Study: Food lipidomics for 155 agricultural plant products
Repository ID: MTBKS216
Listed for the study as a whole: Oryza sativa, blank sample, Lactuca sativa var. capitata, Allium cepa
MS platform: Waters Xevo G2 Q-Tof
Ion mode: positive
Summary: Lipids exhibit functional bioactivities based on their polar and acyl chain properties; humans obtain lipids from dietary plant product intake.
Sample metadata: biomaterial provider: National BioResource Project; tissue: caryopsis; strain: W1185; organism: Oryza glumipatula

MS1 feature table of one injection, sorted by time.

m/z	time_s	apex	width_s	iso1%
444.399	454	8.1e2	11	-
195.121	454	7.0e2	1	-
280.166	454	6.4e2	8	-
211.134	455	1.4e3	18	-
725.683	455	1.4e3	4	59
983.275	455	1.2e3	5	41
935.709	455	6.6e2	1	-
918.820	455	1.6e3	3	-
171.147	455	1.4e3	14	-
371.314	455	9.4e2	23	-
413.267	455	8.6e2	7	-
752.685	455	8.0e2	7	-
983.298	455	6.9e2	6	-
211.100	455	6.2e2	2	-
228.197	455	1.7e3	15	-
983.247	455	1.3e3	2	-
309.223	455	7.8e2	5	-
229.142	455	7.7e2	3	-
420.315	455	1.1e3	7	-
894.805	456	1.8e3	6	-
922.834	456	8.4e2	3	-
616.565	456	1.5e3	5	-
1017.804	456	9.0e2	3	41
197.118	456	7.1e2	8	-
201.116	456	6.7e2	9	-
688.657	456	6.6e2	2	-
213.113	456	6.3e2	7	-
1012.832	458	1.2e3	4	-
790.687	458	1.2e3	10	43
714.662	458	9.4e2	2	-
721.632	458	7.1e2	10	-
724.669	458	1.2e3	3	-
933.825	458	8.0e2	7	-
185.113	458	8.0e2	5	-
183.102	459	1.3e3	9	-
911.717	459	9.6e2	10	-
904.789	459	6.3e2	13	-
905.799	460	1.7e3	8	-
920.311	460	1.2e3	5	-
944.811	460	7.7e2	13	-
902.777	460	6.9e2	5	-
934.778	460	1.8e3	3	-
962.784	460	1.0e3	4	-
897.668	460	9.0e2	3	-
193.144	460	8.9e2	8	-
740.679	460	8.9e2	13	-
241.148	460	6.6e2	3	-
972.834	461	9.9e2	6	-
907.785	461	8.0e2	6	-
155.108	461	7.9e2	22	-
869.723	462	1.1e3	8	53
905.780	462	9.7e2	10	-
914.677	462	9.0e2	7	-
309.225	462	6.4e2	10	-
837.652	462	6.3e2	4	-
959.828	463	1.0e3	10	-
906.800	463	1.0e3	14	-
935.799	463	8.8e2	6	-
912.708	463	8.4e2	10	-
937.717	463	8.3e2	6	-
942.801	463	6.9e2	9	-
1043.798	463	6.4e2	5	-
936.833	464	1.0e3	9	-
171.104	464	8.7e2	5	-
973.860	464	7.0e2	5	-
123.081	464	6.0e2	37	-
919.803	464	1.4e3	11	-
921.848	464	1.0e3	6	-
188.963	465	9.5e2	10	-
945.830	465	6.3e2	8	-
920.746	466	1.7e3	12	-
190.958	466	1.3e3	26	-
293.174	466	8.3e2	10	-
267.157	466	8.3e2	9	-
856.753	466	8.2e2	8	-
195.123	466	7.8e2	4	-
958.818	467	1.7e3	11	61
251.188	467	1.5e3	16	-
896.747	467	1.1e3	6	-
863.647	467	1.1e3	6	79
946.751	467	7.8e2	9	-
413.260	467	6.7e2	9	-
912.767	467	6.4e2	7	-
938.726	468	6.8e2	4	-
255.160	468	6.2e2	9	-
883.757	469	1.7e3	6	60
818.610	469	7.9e2	6	-
393.293	469	6.0e2	10	-
228.190	470	1.7e3	5	-
229.143	470	7.1e2	4	-
820.634	470	6.5e2	5	-
428.378	470	6.5e2	12	-
420.313	471	1.2e3	7	-
309.220	471	1.2e3	2	-
115.076	471	8.8e2	9	-
947.786	471	6.8e2	7	-
873.714	472	1.7e3	2	-
708.632	472	1.5e3	6	-
754.686	472	1.1e3	8	-
371.307	472	9.5e2	5	-
943.802	472	9.4e2	3	-
197.116	472	8.1e2	6	-
804.699	472	7.8e2	3	-
444.411	472	7.1e2	5	-
371.319	472	1.1e3	5	30
195.127	472	1.1e3	5	-
946.846	472	6.7e2	5	-
805.704	472	6.7e2	5	-
129.103	472	1.5e3	17	-
444.403	473	7.3e2	12	-
923.848	474	1.8e3	4	-
723.638	474	1.2e3	5	-
944.830	474	1.2e3	15	-
942.802	474	1.1e3	6	-
449.338	474	8.2e2	17	-
924.836	474	6.5e2	10	-
167.108	474	6.4e2	22	-
139.047	474	6.3e2	17	-
399.346	475	1.3e3	14	-
890.661	475	1.1e3	6	-
939.779	475	8.8e2	11	-
889.647	475	6.9e2	8	-
157.084	475	6.1e2	6	-
871.764	476	1.2e3	7	-
229.147	476	6.9e2	9	-
111.090	476	5.9e2	27	-
830.712	476	9.3e2	5	-
1025.847	476	7.9e2	7	-
297.245	476	7.8e2	13	-
907.814	476	6.1e2	5	-
966.789	478	1.4e3	9	-
968.788	478	7.0e2	9	-
974.876	479	1.3e3	7	-
1056.287	479	1.1e3	9	-
949.777	479	8.5e2	12	-
171.151	481	1.1e3	9	-
195.120	481	7.5e2	10	-
932.831	481	7.2e2	8	-
199.178	481	6.6e2	8	-
883.773	482	1.3e3	13	-
902.775	482	6.2e2	6	-
915.784	484	1.6e3	7	-
880.708	484	1.5e3	9	-
780.701	484	1.4e3	15	59
860.766	484	9.2e2	9	-
888.763	484	8.7e2	9	-
823.674	484	8.2e2	9	-
229.199	484	7.4e2	7	-
117.091	484	6.9e2	11	-
821.738	484	6.8e2	7	-
269.174	484	6.0e2	14	-
914.758	485	1.6e3	7	-
945.843	485	7.1e2	6	-
149.022	486	1.4e3	11	-
185.120	486	6.7e2	30	-
962.832	487	8.0e2	13	-
227.131	488	1.3e3	11	-
151.097	488	1.2e3	9	-
920.808	488	1.1e3	11	-
193.146	488	1.0e3	47	-
942.766	488	9.2e2	9	-
195.124	488	8.6e2	20	-
103.112	489	1.2e3	11	-
149.026	489	1.2e3	7	-
171.148	489	7.0e2	16	-
946.838	490	1.8e3	22	-
986.829	490	1.8e3	11	-
251.187	490	1.6e3	14	-
914.772	490	1.1e3	9	-
942.810	492	1.1e3	14	-
988.837	492	8.1e2	11	-
954.815	494	7.3e2	11	-
149.934	496	1.8e3	16	-
988.642	496	1.4e3	12	-
970.806	496	1.2e3	14	-
972.847	496	1.0e3	14	-
796.727	496	8.5e2	8	-
782.719	500	1.8e3	13	-
945.830	500	1.5e3	14	-
894.812	500	1.2e3	7	-
190.957	500	9.5e2	8	-
428.379	500	6.0e2	19	-
279.156	502	1.6e3	16	-
890.783	502	1.5e3	8	-
976.875	502	1.5e3	13	53
169.088	502	6.4e2	12	-
923.791	503	1.4e3	9	-
682.649	503	1.2e3	8	-
211.133	503	1.0e3	5	-
171.152	503	8.4e2	10	-
977.839	503	7.9e2	11	-
130.159	503	7.7e2	7	-
227.124	503	6.2e2	18	-
193.142	503	5.9e2	20	-
947.838	505	1.4e3	29	76
399.342	505	8.0e2	9	-
919.801	508	7.4e2	8	-
876.576	510	1.5e3	12	-
956.832	510	8.9e2	17	-
983.839	510	8.1e2	10	76
855.759	512	1.5e3	8	-
974.870	512	7.0e2	21	-
990.665	514	1.8e3	11	-
986.838	516	9.7e2	12	48
971.828	516	9.7e2	10	-
973.821	516	6.9e2	25	-
149.927	518	1.5e3	16	-
211.134	518	6.4e2	12	-
169.089	520	6.9e2	10	-
279.159	522	1.6e3	17	-
228.192	522	1.2e3	16	-
251.188	524	1.4e3	21	-
939.633	526	1.6e3	10	-
576.502	526	1.2e3	8	-
810.751	528	1.3e3	14	-
577.518	531	1.6e3	10	-
1006.905	531	7.4e2	12	-
602.521	533	8.4e2	8	-
985.835	533	7.9e2	13	-
992.657	535	1.4e3	17	-
899.801	535	9.2e2	15	-
1000.847	535	6.2e2	11	-
958.834	537	1.2e3	16	-
922.753	539	1.9e3	12	-
1031.913	539	1.6e3	13	-
151.098	541	7.4e2	10	-
955.826	541	6.2e2	17	-
1014.872	543	7.8e2	19	-
873.738	545	1.6e3	6	-
838.773	545	1.0e3	25	-
427.383	545	7.6e2	23	-
950.838	551	1.1e3	11	-
898.719	553	1.4e3	11	-
881.741	553	1.3e3	27	-
860.781	553	1.2e3	7	-
859.992	553	7.5e2	9	-
948.861	556	8.1e2	23	-
902.287	558	1.4e3	11	-
977.865	558	9.1e2	11	-
974.859	560	1.7e3	17	44
1034.914	560	8.4e2	11	-
1046.693	560	6.9e2	8	-
1000.861	560	6.9e2	19	-
1004.880	560	6.7e2	12	-
959.863	562	1.6e3	12	-
839.799	562	1.0e3	25	-
195.122	562	8.4e2	26	-
171.152	562	8.4e2	39	-
822.736	562	7.3e2	10	-
169.088	566	1.1e3	15	-
848.767	566	8.0e2	20	-
898.786	566	7.7e2	21	-
444.401	566	6.4e2	24	-
998.875	568	1.9e3	11	-
984.888	568	7.7e2	8	-
942.866	570	1.7e3	13	-
911.771	570	6.0e2	10	-
149.025	572	1.9e3	18	-
228.196	572	1.9e3	20	-
227.129	572	8.1e2	22	-
188.958	574	1.6e3	50	-
129.105	574	1.2e3	24	-
849.788	574	6.4e2	14	-
873.752	575	8.2e2	12	-
901.791	575	7.5e2	10	-
867.834	575	6.3e2	18	-
193.142	576	1.3e3	18	-
968.866	576	7.8e2	7	-
151.096	576	6.8e2	10	-
898.771	576	6.3e2	4	-
962.867	578	1.0e3	11	-
966.870	578	7.9e2	7	-
905.430	582	9.5e2	8	-
683.649	584	1.6e3	14	-
1034.929	586	1.6e3	14	81
988.893	586	1.2e3	15	49
905.494	586	1.2e3	8	-
193.146	586	9.9e2	19	-
237.168	586	7.8e2	9	-
960.894	588	1.0e3	24	-
682.633	588	8.1e2	16	-
103.112	590	1.7e3	14	-
931.690	590	1.7e3	14	-
279.159	590	1.5e3	39	-
420.322	590	1.2e3	32	-
1004.905	590	1.0e3	12	-
1046.928	592	1.9e3	11	96
371.314	592	7.7e2	21	-
930.598	592	7.4e2	13	-
1015.896	592	6.1e2	18	-
866.795	592	6.1e2	9	-
981.886	592	6.0e2	7	-
709.673	593	1.8e3	11	-
1001.890	593	1.7e3	11	90
170.134	593	1.4e3	8	-
953.756	593	1.3e3	11	-
1047.951	593	7.3e2	15	-
229.148	593	6.4e2	9	-
251.187	594	1.7e3	26	-
894.842	594	8.6e2	6	-
155.105	594	8.1e2	16	-
183.101	595	9.4e2	10	-
411.399	595	7.8e2	9	-
900.829	595	7.4e2	10	-
898.790	595	7.0e2	6	-
169.083	596	1.1e3	12	-
900.797	596	9.4e2	12	-
151.098	597	8.0e2	78	-
193.142	597	7.1e2	10	-
205.086	597	6.3e2	33	-
444.402	598	7.8e2	9	-
167.106	598	7.4e2	7	-
982.847	599	1.2e3	7	-
117.091	599	7.3e2	4	-
164.959	600	7.0e2	4	-
1027.907	600	1.0e3	7	-
1072.950	600	8.4e2	8	66
371.320	600	8.0e2	21	28
228.197	601	1.8e3	25	-
129.101	601	1.5e3	5	-
1044.924	601	6.6e2	7	-
682.647	602	1.9e3	6	-
920.841	602	1.8e3	5	-
383.370	602	6.8e2	9	-
293.174	602	7.5e2	4	-
449.333	602	7.1e2	14	-
413.262	602	6.6e2	7	-
420.313	603	1.2e3	10	-
227.128	603	9.8e2	29	-
211.133	603	8.9e2	12	-
923.799	603	7.5e2	3	-
436.339	603	6.1e2	6	-
193.140	604	8.7e2	31	-
229.146	604	6.2e2	12	-
420.319	605	1.3e3	33	-
894.860	605	6.7e2	5	-
895.847	606	6.5e2	12	-
950.879	606	1.3e3	10	-
977.916	606	1.1e3	9	-
996.902	606	6.8e2	8	-
151.095	607	9.5e2	8	-
963.882	607	7.6e2	10	-
876.810	609	9.3e2	13	-
251.185	611	1.7e3	20	-
228.192	611	1.4e3	8	-
954.773	611	1.3e3	14	-
485.431	611	6.5e2	18	-
1062.966	613	1.4e3	10	-
1004.926	613	8.9e2	13	-
229.139	613	7.6e2	12	-
874.780	613	6.7e2	9	-
1006.903	614	7.0e2	14	-
149.931	619	1.9e3	69	-
213.113	620	6.5e2	8	-
972.890	621	1.3e3	16	-
987.921	621	1.1e3	6	-
986.940	621	9.9e2	8	-
1028.920	621	8.4e2	7	-
1029.935	622	1.2e3	7	37
1074.971	622	8.8e2	10	-
157.132	622	7.1e2	6	-
211.132	622	6.6e2	12	-
519.293	623	6.8e2	4	-
876.794	624	1.0e3	6	-
193.147	624	6.8e2	9	-
894.844	624	6.9e2	7	-
427.375	625	1.8e3	15	-
903.819	625	9.1e2	8	-
163.132	625	6.5e2	12	-
399.350	626	9.4e2	17	-
922.888	626	7.1e2	8	-
1012.934	627	1.4e3	2	-
179.108	627	7.7e2	4	-
309.226	628	7.8e2	5	-
1028.910	629	8.4e2	6	68
195.126	629	8.0e2	4	-
228.196	630	1.9e3	29	23
183.101	630	1.1e3	18	-
155.107	630	9.6e2	8	-
1054.931	630	7.6e2	8	-
900.795	630	6.2e2	5	-
1055.941	631	8.7e2	8	-
985.754	631	7.8e2	7	-
1040.913	631	7.0e2	5	-
251.182	631	1.6e3	5	-
1013.928	631	1.3e3	9	37
951.855	631	9.7e2	2	-
1100.975	631	9.0e2	7	-
449.341	631	8.8e2	15	-
201.114	631	8.5e2	5	-
1028.948	631	6.2e2	5	-
998.919	632	1.6e3	6	-
1013.914	632	6.5e2	13	-
902.810	633	6.8e2	17	-
449.326	633	6.6e2	4	-
157.088	634	7.3e2	13	-
279.160	634	1.9e3	23	-
399.348	635	9.2e2	3	-
102.092	635	6.2e2	10	-
188.958	636	1.5e3	47	-
